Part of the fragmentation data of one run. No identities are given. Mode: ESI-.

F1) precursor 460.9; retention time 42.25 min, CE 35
    161.0,4
    207.1,2
    219.0,12
    391.8,2
    392.9,4
    402.8,100
    403.9,13
    413.8,5
    414.8,11
    415.8,5
    416.9,3

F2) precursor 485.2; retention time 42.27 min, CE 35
    144.0,2
    161.0,4
    178.9,12
    203.1,10
    218.9,4
    221.0,3
    247.1,12
    261.0,12
    262.1,2
    265.1,3
    266.1,3
    283.0,2
    293.8,4
    323.0,6
    348.3,4
    349.0,8
    349.9,3
    415.9,64
    416.8,59
    417.9,10
    427.1,17
    428.2,5
    430.6,2
    437.9,100
    438.8,40
    439.7,9
    441.0,5
    465.7,2
    470.3,2

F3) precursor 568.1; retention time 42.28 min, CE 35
    207.0,23
    219.0,4
    304.1,17
    347.9,100
    348.9,3
    359.3,2
    360.3,2
    485.4,3
    498.4,2
    499.9,3
    500.8,10
    508.9,2
    521.0,5
    521.9,4
    523.2,4
    524.8,2
    536.1,6

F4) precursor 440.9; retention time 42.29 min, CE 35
    161.0,11
    161.9,2
    162.9,8
    218.8,100
    219.9,13
    220.9,90
    221.9,3
    286.8,16
    288.9,9
    304.9,2
    356.8,2
    371.7,8
    372.7,19
    373.7,5
    394.2,3
    395.0,3
    395.7,5
    396.8,4

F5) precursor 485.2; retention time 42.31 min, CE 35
    143.1,2
    161.0,2
    179.0,10
    202.9,8
    247.1,5
    248.2,3
    261.0,7
    265.2,3
    275.1,3
    280.9,2
    323.1,3
    348.0,4
    349.0,9
    370.1,2
    412.0,2
    415.9,59
    416.7,66
    417.8,14
    427.1,7
    437.8,100
    438.9,34
    440.0,8
    440.9,3
    465.9,3
    466.8,2
    469.1,6
    470.4,2

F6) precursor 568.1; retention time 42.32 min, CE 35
    207.0,21
    218.9,6
    304.1,21
    325.0,2
    347.9,100
    348.9,3
    359.4,6
    405.2,2
    432.7,2
    484.8,3
    498.8,5
    500.9,10
    509.0,3
    510.3,2
    520.8,3
    521.9,3
    523.0,3
    524.7,4
    537.2,2

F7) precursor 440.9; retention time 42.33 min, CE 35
    160.9,13
    162.9,11
    218.9,100
    220.0,20
    220.9,83
    221.9,4
    286.9,16
    288.8,10
    304.0,3
    304.9,6
    310.8,2
    320.6,2
    371.1,3
    372.2,9
    372.9,16
    373.8,4
    382.9,2
    394.6,12
    395.8,5
    396.8,9
    397.8,2
    421.0,3

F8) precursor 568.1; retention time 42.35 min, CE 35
    207.0,19
    218.8,3
    304.1,14
    304.9,2
    347.9,100
    349.0,3
    359.1,7
    431.1,2
    432.6,4
    498.7,5
    500.3,3
    501.0,7
    509.1,2
    520.5,2
    521.1,6
    521.9,7
    523.2,6
    524.5,2
    525.1,2
    536.2,2

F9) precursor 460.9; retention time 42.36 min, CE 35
    160.9,3
    207.0,4
    218.9,10
    392.8,4
    402.8,100
    403.9,17
    414.1,8
    415.0,5
    416.0,7

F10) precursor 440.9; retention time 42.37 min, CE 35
    160.9,11
    163.0,7
    218.9,100
    220.1,18
    220.8,71
    221.9,4
    286.8,15
    289.0,4
    310.9,2
    371.3,4
    372.8,24
    392.9,3
    393.8,2
    394.6,5
    396.6,4
    397.9,5

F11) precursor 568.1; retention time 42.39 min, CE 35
    207.0,14
    304.1,18
    347.9,100
    348.9,3
    359.1,2
    498.8,2
    500.6,12
    508.9,5
    509.7,2
    510.8,2
    520.7,4
    521.6,4
    522.8,4
    524.4,3
    531.9,2
    536.3,3

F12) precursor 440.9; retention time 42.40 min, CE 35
    160.9,13
    162.9,9
    218.8,100
    219.9,14
    220.8,85
    221.8,3
    286.8,12
    288.9,6
    304.9,2
    371.9,6
    372.9,21
    373.6,3
    392.9,3
    394.2,3
    394.9,6
    395.9,5
    396.7,5
    397.7,3
    423.1,3

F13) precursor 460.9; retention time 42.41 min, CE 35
    160.9,4
    207.0,4
    218.8,7
    304.0,3
    392.9,6
    402.8,100
    403.8,11
    414.0,8
    414.9,3
    415.8,7
    416.9,4

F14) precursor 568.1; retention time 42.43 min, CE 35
    207.1,19
    218.9,3
    304.2,10
    347.8,100
    348.9,4
    498.8,2
    500.0,5
    500.8,9
    520.7,7
    521.7,5
    523.0,3
    524.9,2

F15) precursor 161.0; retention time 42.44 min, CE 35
    59.1,3
    71.0,2
    89.0,9
    92.8,4
    99.1,2
    100.9,15
    112.9,8
    114.2,4
    114.9,10
    116.1,4
    117.0,2
    117.7,3
    124.9,88
    129.7,5
    131.1,8
    132.0,5
    143.1,14
    161.0,100

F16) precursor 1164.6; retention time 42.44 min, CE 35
    1116.1,4
    1118.2,100

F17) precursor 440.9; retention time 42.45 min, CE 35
    161.0,12
    163.0,9
    218.9,100
    219.9,14
    220.9,70
    221.9,4
    286.9,12
    288.8,6
    372.2,7
    372.9,19
    373.8,3
    393.9,2
    394.9,4
    395.7,5
    396.8,7
    398.0,3
    422.3,2

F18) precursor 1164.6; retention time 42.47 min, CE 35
    1116.1,7
    1117.0,5
    1118.2,100

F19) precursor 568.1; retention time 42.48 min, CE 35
    207.1,18
    219.0,3
    304.1,16
    347.8,100
    408.2,2
    498.8,5
    499.9,4
    500.9,8
    511.0,3
    520.4,3
    521.1,3
    522.2,4
    524.8,3

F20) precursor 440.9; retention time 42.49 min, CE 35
    161.0,12
    163.0,10
    218.9,100
    220.0,23
    220.9,96
    222.0,5
    286.9,14
    288.9,5
    304.8,4
    321.2,2
    372.0,7
    372.9,20
    373.7,6
    394.9,10
    396.0,3
    396.7,5
    397.9,4

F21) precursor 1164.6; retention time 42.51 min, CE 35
    1116.2,18
    1117.4,22
    1118.3,100

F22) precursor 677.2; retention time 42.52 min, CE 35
    497.1,4
    515.0,100
    516.1,25

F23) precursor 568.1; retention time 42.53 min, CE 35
    207.0,19
    218.9,3
    304.1,14
    322.9,2
    347.9,100
    348.9,3
    432.8,2
    499.6,3
    500.8,10
    510.9,3
    520.7,4
    521.9,7
    548.6,2
    552.4,2

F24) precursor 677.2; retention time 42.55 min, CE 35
    353.1,2
    497.1,6
    515.0,100
    516.0,23

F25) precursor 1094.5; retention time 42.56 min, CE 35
    1048.2,100

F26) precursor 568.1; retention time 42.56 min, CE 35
    207.1,15
    218.9,4
    304.0,17
    347.9,100
    359.5,2
    432.7,2
    500.8,6
    521.0,6
    521.9,7
    522.9,7

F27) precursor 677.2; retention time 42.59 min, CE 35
    497.0,4
    513.1,2
    515.0,100
    516.0,26

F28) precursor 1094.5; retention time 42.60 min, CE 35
    1048.3,100

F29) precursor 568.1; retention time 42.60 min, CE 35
    207.0,14
    218.8,3
    304.1,13
    322.8,3
    347.9,100
    348.9,5
    403.9,4
    485.0,3
    498.9,4
    500.1,2
    500.9,7
    509.0,2
    510.8,3
    520.6,5
    521.8,13
    543.9,2
    545.0,7
    548.6,3

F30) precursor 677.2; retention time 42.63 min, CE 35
    496.9,5
    515.0,100
    516.0,26

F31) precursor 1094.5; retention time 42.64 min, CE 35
    1048.3,100

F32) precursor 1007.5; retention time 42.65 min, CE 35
    797.8,3
    959.5,2
    961.3,3
    963.3,100
    975.2,2
    985.9,3

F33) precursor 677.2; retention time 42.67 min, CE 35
    497.0,4
    515.0,100
    516.1,22

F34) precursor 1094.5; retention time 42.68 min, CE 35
    1048.3,100

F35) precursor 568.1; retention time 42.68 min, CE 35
    207.0,19
    218.8,4
    304.0,15
    322.9,3
    347.9,100
    432.7,4
    498.8,3
    499.7,3
    500.8,5
    510.9,2
    520.9,4
    521.8,4
    523.1,3

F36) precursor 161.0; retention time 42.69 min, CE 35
    70.8,3
    72.9,4
    84.8,2
    86.9,5
    89.0,4
    92.8,1
    100.7,3
    113.0,17
    124.9,52
    125.9,2
    127.0,3
    128.9,7
    130.9,25
    131.9,2
    133.0,8
    142.7,3
    160.9,100

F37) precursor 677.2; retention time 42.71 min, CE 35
    496.9,6
    515.0,100
    516.1,26

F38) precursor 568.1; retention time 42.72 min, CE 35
    207.0,22
    218.9,3
    304.1,15
    322.8,3
    347.8,100
    348.8,5
    432.8,4
    498.5,2
    499.3,3
    500.1,4
    500.9,10
    521.0,7
    523.0,4
    524.7,4
    544.6,2
    547.9,2

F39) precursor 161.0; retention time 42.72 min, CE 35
    86.9,2
    88.9,2
    113.1,14
    114.7,3
    125.0,44
    125.9,13
    131.1,15
    133.1,12
    133.9,3
    141.0,4
    143.0,19
    149.1,3
    160.9,100

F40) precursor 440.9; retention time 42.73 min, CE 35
    161.0,10
    162.9,13
    218.8,100
    219.9,20
    220.9,80
    221.9,3
    286.9,17
    288.9,6
    304.9,4
    311.0,3
    356.7,3
    367.0,2
    371.7,4
    372.8,26
    373.8,4
    394.0,5
    394.8,11
    396.5,11
    397.5,3

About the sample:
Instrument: Thermo Scientific LTQ FT
